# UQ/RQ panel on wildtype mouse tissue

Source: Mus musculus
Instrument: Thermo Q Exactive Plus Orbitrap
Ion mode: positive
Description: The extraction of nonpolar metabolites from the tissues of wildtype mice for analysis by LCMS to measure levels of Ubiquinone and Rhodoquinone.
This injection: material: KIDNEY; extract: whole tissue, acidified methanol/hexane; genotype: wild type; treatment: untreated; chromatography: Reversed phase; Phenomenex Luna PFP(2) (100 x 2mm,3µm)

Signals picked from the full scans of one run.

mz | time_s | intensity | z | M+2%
808.599 | 26 | 8.5e5 | - | -
814.535 | 27 | 4.5e5 | - | -
809.601 | 27 | 4.0e5 | - | -
834.603 | 28 | 9.8e5 | 1 | 50
786.600 | 28 | 1.1e7 | 1 | 26
760.586 | 28 | 6.8e6 | 1 | -
810.601 | 28 | 2.6e6 | 1 | -
758.570 | 28 | 1.4e6 | 1 | -
718.538 | 28 | 1.2e6 | 1 | -
784.597 | 28 | 7.1e5 | 1 | -
734.568 | 28 | 5.1e5 | 1 | 14
704.582 | 28 | 4.9e5 | 1 | 11
818.576 | 28 | 4.0e5 | 1 | 27
918.569 | 28 | 3.5e5 | - | -
769.446 | 28 | 3.4e5 | - | -
768.554 | 28 | 5.1e7 | 1 | 13
812.624 | 28 | 1.9e6 | - | -
814.652 | 28 | 7.6e5 | - | -
738.544 | 28 | 6.2e5 | 1 | -
815.704 | 28 | 6.1e5 | 1 | -
773.078 | 28 | 5.7e5 | 1 | 31
806.570 | 28 | 5.0e5 | 1 | -
626.081 | 28 | 1.4e6 | 1 | 25
917.570 | 28 | 6.4e5 | - | -
751.094 | 28 | 5.5e5 | 1 | 32
876.111 | 28 | 3.4e5 | 1 | 44
716.121 | 28 | 3.5e5 | 1 | 31
893.568 | 28 | 1.3e6 | 1 | -
633.154 | 28 | 1.8e6 | 1 | 19
758.171 | 28 | 7.7e5 | 1 | 24
883.180 | 28 | 4.7e5 | - | -
768.265 | 28 | 4.0e5 | - | -
905.164 | 28 | 3.7e5 | 1 | -
890.258 | 29 | 5.8e5 | 1 | 23
768.324 | 29 | 4.3e5 | - | -
765.244 | 29 | 7.7e5 | 1 | -
897.334 | 29 | 3.0e5 | 1 | -
772.315 | 29 | 1.3e6 | 1 | -
662.208 | 29 | 1.0e6 | 1 | 10
698.276 | 29 | 3.3e5 | 1 | -
794.313 | 29 | 5.7e5 | 1 | -
758.305 | 29 | 4.5e5 | 1 | 14
975.617 | 29 | 3.5e5 | 1 | -
951.621 | 30 | 7.8e5 | 1 | 20
664.116 | 30 | 8.3e5 | 1 | 7
762.557 | 30 | 4.9e5 | - | -
808.597 | 31 | 1.0e6 | 1 | -
814.538 | 31 | 3.8e5 | - | -
768.848 | 31 | 3.1e5 | 1 | -
808.517 | 32 | 3.8e5 | 1 | -
627.201 | 33 | 3.2e5 | 1 | -
764.531 | 38 | 3.7e5 | - | -
768.779 | 38 | 3.0e5 | 1 | -
788.621 | 39 | 8.5e5 | - | -
793.556 | 39 | 5.9e6 | 1 | -
724.528 | 39 | 1.3e6 | - | -
810.606 | 39 | 1.0e6 | - | -
742.538 | 39 | 8.5e5 | 1 | -
774.541 | 39 | 8.3e5 | 1 | -
726.541 | 39 | 6.2e5 | 1 | -
834.610 | 39 | 4.1e5 | - | -
762.574 | 39 | 3.5e5 | 1 | -
748.527 | 39 | 7.0e5 | 1 | -
766.539 | 39 | 1.7e6 | 1 | -
740.523 | 39 | 9.2e5 | 1 | -
812.624 | 39 | 4.0e5 | - | -
792.552 | 39 | 1.2e7 | - | -
750.543 | 39 | 1.2e6 | - | -
725.533 | 39 | 6.6e5 | - | -
768.662 | 39 | 5.8e5 | - | -
826.565 | 39 | 3.5e5 | - | -
716.524 | 40 | 3.8e5 | - | -
809.599 | 41 | 5.4e5 | - | -
782.569 | 41 | 7.2e5 | 1 | -
790.535 | 42 | 8.5e6 | 1 | -
814.528 | 42 | 2.4e6 | 1 | 14
623.316 | 42 | 5.0e5 | 1 | 8
812.509 | 42 | 3.0e6 | 1 | -
909.545 | 42 | 1.7e6 | 1 | -
880.500 | 42 | 1.2e6 | 1 | 19
948.497 | 42 | 6.6e5 | - | -
931.527 | 42 | 6.1e5 | 1 | -
933.543 | 42 | 5.6e5 | 1 | 27
904.593 | 43 | 9.6e5 | 1 | -
896.477 | 43 | 8.6e5 | - | -
964.469 | 43 | 4.7e5 | 1 | 29
897.481 | 43 | 4.8e5 | 1 | -
949.513 | 43 | 4.7e5 | - | -
980.439 | 44 | 3.7e5 | 1 | 36
798.538 | 44 | 7.4e5 | - | -
947.502 | 44 | 4.9e5 | - | -
852.481 | 44 | 6.1e5 | 1 | -
828.489 | 44 | 2.3e6 | 1 | -
913.443 | 44 | 4.1e5 | - | -
906.607 | 44 | 3.4e5 | - | -
912.436 | 44 | 7.6e5 | - | -
830.505 | 45 | 2.0e6 | - | -
824.557 | 45 | 1.0e6 | 1 | -
799.541 | 45 | 3.4e5 | 1 | -
963.473 | 45 | 3.5e5 | - | -
